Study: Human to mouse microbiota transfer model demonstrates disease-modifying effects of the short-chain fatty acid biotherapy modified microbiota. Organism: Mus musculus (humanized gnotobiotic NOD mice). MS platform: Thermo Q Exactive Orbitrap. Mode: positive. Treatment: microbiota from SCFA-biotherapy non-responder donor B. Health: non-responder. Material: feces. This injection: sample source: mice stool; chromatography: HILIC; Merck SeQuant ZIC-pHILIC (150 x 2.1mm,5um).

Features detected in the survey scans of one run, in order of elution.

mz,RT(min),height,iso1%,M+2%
203.0556,8.79,1.1e6,-,-
344.1991,8.79,1.0e6,-,-
327.1708,8.79,1.0e6,-,-
378.2127,8.81,1.5e6,-,-
336.1284,8.81,1.2e6,-,-
456.1205,8.81,1.1e6,-,-
251.1395,8.81,1.0e6,-,-
280.1289,8.82,3.7e6,-,-
324.1588,8.82,2.8e6,-,-
448.2181,8.82,1.7e6,-,-
225.1239,8.84,4.9e6,-,-
278.1250,8.84,4.2e6,-,-
273.1170,8.84,4.1e6,-,-
281.0773,8.84,2.4e6,-,-
343.1513,8.84,2.3e6,-,-
407.1922,8.84,1.9e6,-,-
244.0987,8.84,1.6e6,-,-
126.0916,8.84,1.2e6,-,-
455.1168,8.85,5.3e6,-,-
128.0709,8.85,2.8e6,-,-
381.1653,8.85,1.8e6,-,-
286.1607,8.85,1.4e6,-,-
209.0677,8.85,1.4e6,-,-
433.2005,8.85,1.2e6,-,-
367.1865,8.85,1.2e6,-,-
192.0662,8.85,1.1e6,-,-
360.1288,8.85,1.1e6,-,-
374.2042,8.87,1.5e6,-,-
501.2604,8.87,1.3e6,-,-
210.0976,8.88,2.6e6,-,-
283.0795,8.88,1.6e6,-,-
307.1026,8.88,1.3e6,-,-
209.0926,8.88,1.1e6,-,-
306.1440,8.90,2.0e6,-,-
259.0806,8.90,1.4e6,-,-
204.0444,8.90,1.3e6,-,-
123.0444,8.90,1.1e6,-,-
255.1069,8.90,1.1e6,-,-
208.0974,8.91,4.0e6,-,-
224.1286,8.91,2.4e6,-,-
197.1029,8.91,1.8e6,-,-
465.2717,8.91,1.7e6,-,-
225.0874,8.91,1.5e6,-,-
279.0952,8.91,1.3e6,-,-
204.0872,8.93,4.3e6,-,-
330.1180,8.93,2.2e6,-,-
238.0939,8.93,2.2e6,-,-
167.0457,8.93,2.2e6,-,-
361.1607,8.93,1.4e6,-,-
333.1646,8.93,1.2e6,-,-
214.0715,8.94,2.1e6,-,-
432.1982,8.96,3.0e6,-,-
394.1977,8.96,1.2e6,-,-
136.0761,8.96,1.1e6,-,-
392.1844,8.96,1.1e6,-,-
176.1286,8.97,3.1e6,-,-
292.1914,8.97,1.1e6,-,-
367.1627,8.97,1.0e6,-,-
260.0923,8.99,2.5e6,-,-
270.1170,8.99,1.3e6,-,-
301.1225,9.00,1.2e6,-,-
291.1557,9.00,1.0e6,-,-
210.0602,9.00,1.0e6,-,-
306.1919,9.02,1.3e6,-,-
318.0985,9.02,1.1e6,-,-
299.1234,9.03,5.1e6,-,-
231.1141,9.03,2.7e6,-,-
233.1136,9.03,1.6e6,-,-
289.1651,9.03,1.5e6,-,-
166.1079,9.03,1.4e6,-,-
226.0705,9.03,1.0e6,-,-
312.1443,9.05,2.6e6,-,-
117.0548,9.05,2.2e6,-,-
308.1127,9.05,2.0e6,-,-
99.0554,9.05,1.8e6,-,-
281.1253,9.05,1.2e6,-,-
240.1346,9.05,1.2e6,-,-
373.1730,9.05,1.1e6,-,-
234.1341,9.07,4.3e6,-,-
382.1495,9.07,1.3e6,-,-
358.1628,9.07,1.2e6,-,-
243.1178,9.07,1.2e6,-,-
309.2005,9.07,1.0e6,-,-
234.0770,9.08,3.9e6,-,-
316.1379,9.08,2.5e6,-,-
190.1273,9.08,1.0e6,-,-
300.1432,9.10,2.7e6,-,-
114.0552,9.10,1.5e6,-,-
320.1976,9.10,1.0e6,-,-
332.1598,9.11,3.4e6,-,-
226.1288,9.11,2.9e6,-,-
357.1833,9.11,2.2e6,-,-
385.1786,9.11,1.6e6,-,-
126.0664,9.11,1.3e6,-,-
423.1761,9.11,1.2e6,-,-
289.2127,9.11,1.0e6,-,-
210.0878,9.13,3.8e6,-,-
345.0876,9.13,1.8e6,38,-
317.1348,9.13,1.8e6,-,-
351.1554,9.13,1.7e6,36,-
341.1338,9.13,1.2e6,-,-
311.1461,9.13,1.1e6,-,-
191.0821,9.13,1.1e6,-,-
199.0609,9.13,1.0e6,-,-
159.0769,9.14,2.8e6,-,-
296.1618,9.14,2.4e6,-,-
203.1032,9.14,1.8e6,-,-
382.2086,9.14,1.6e6,-,-
186.1243,9.14,1.5e6,-,-
231.0518,9.14,1.4e6,-,-
662.3365,9.14,1.1e6,-,-
180.0861,9.14,1.0e6,-,-
255.0980,9.16,1.6e6,-,-
208.0835,9.16,1.3e6,-,-
185.0815,9.17,1.4e6,-,-
362.1443,9.17,1.3e6,-,-
330.1829,9.17,1.2e6,-,-
274.1292,9.19,5.1e6,-,-
236.0782,9.19,4.6e6,-,-
836.3947,9.19,1.5e6,-,-
394.1620,9.19,1.2e6,-,-
367.1495,9.19,1.0e6,-,-
338.1228,9.20,2.1e6,-,-
233.0594,9.20,1.2e6,-,-
408.1419,9.20,1.2e6,-,-
197.0927,9.22,5.1e6,-,-
617.1907,9.22,2.7e6,-,-
349.1399,9.22,2.4e6,-,-
99.0442,9.22,1.7e6,-,-
263.1027,9.22,1.5e6,-,-
291.1274,9.23,1.8e6,-,-
220.1085,9.23,1.6e6,-,-
293.1867,9.23,1.3e6,-,-
218.1392,9.23,1.1e6,-,-
209.1031,9.25,2.1e6,-,-
257.1499,9.25,2.1e6,-,-
556.1667,9.25,2.1e6,-,-
336.1924,9.25,2.0e6,-,-
286.1075,9.25,1.9e6,-,-
284.1252,9.26,5.1e6,14,-
189.0957,9.26,3.1e6,-,-
216.0697,9.26,2.3e6,-,-
338.1717,9.26,2.2e6,-,-
835.8944,9.26,1.8e6,-,-
346.1971,9.26,1.1e6,-,-
146.0603,9.26,1.1e6,-,-
110.0602,9.28,3.8e6,-,-
254.1392,9.28,3.1e6,-,-
187.1083,9.28,2.2e6,-,-
374.2372,9.28,1.6e6,-,-
369.1407,9.28,1.3e6,-,-
164.0922,9.28,1.1e6,-,-
621.1428,9.28,1.1e6,-,-
406.2083,9.29,1.8e6,-,-
344.1336,9.29,1.8e6,-,-
318.1822,9.29,1.1e6,-,-
218.0823,9.29,1.0e6,-,-
409.1727,9.31,4.4e6,-,-
208.1184,9.31,2.8e6,-,-
269.1498,9.31,2.3e6,-,-
175.1082,9.31,1.9e6,-,-
412.1625,9.31,1.2e6,-,-
282.1203,9.32,3.3e6,-,-
184.0609,9.32,2.9e6,-,-
252.1084,9.32,2.2e6,-,-
177.0333,9.32,1.0e6,-,-
154.0866,9.34,4.2e6,-,-
306.1196,9.34,3.3e6,-,-
172.1085,9.34,3.3e6,-,-
332.1338,9.34,2.3e6,-,-
523.2273,9.34,1.4e6,-,-
334.1291,9.34,1.3e6,-,-
153.0550,9.34,1.1e6,-,-
201.0765,9.34,1.0e6,-,-
326.1232,9.35,5.5e6,17,-
276.1589,9.35,2.2e6,-,-
293.1114,9.35,2.1e6,-,-
179.0820,9.35,1.7e6,-,-
218.0928,9.35,1.6e6,-,-
251.1395,9.35,1.0e6,-,-
354.2024,9.37,2.2e6,-,-
267.1207,9.37,1.9e6,-,-
138.0433,9.37,1.6e6,-,-
380.1775,9.37,1.3e6,-,-
441.1898,9.37,1.2e6,-,-
158.0816,9.38,4.8e6,-,-
158.1180,9.38,2.2e6,-,-
334.0928,9.38,2.2e6,-,-
186.1131,9.38,1.5e6,-,-
118.0864,9.38,1.3e6,-,-
262.0805,9.38,1.3e6,-,-
255.1456,9.40,2.8e6,-,-
329.1829,9.40,2.1e6,-,-
665.8259,9.40,1.6e6,-,-
245.1387,9.40,1.3e6,-,-
300.1069,9.40,1.3e6,-,-
276.1447,9.41,5.2e6,-,-
262.1654,9.41,3.4e6,-,-
339.1546,9.41,2.8e6,-,-
227.1281,9.41,1.7e6,-,-
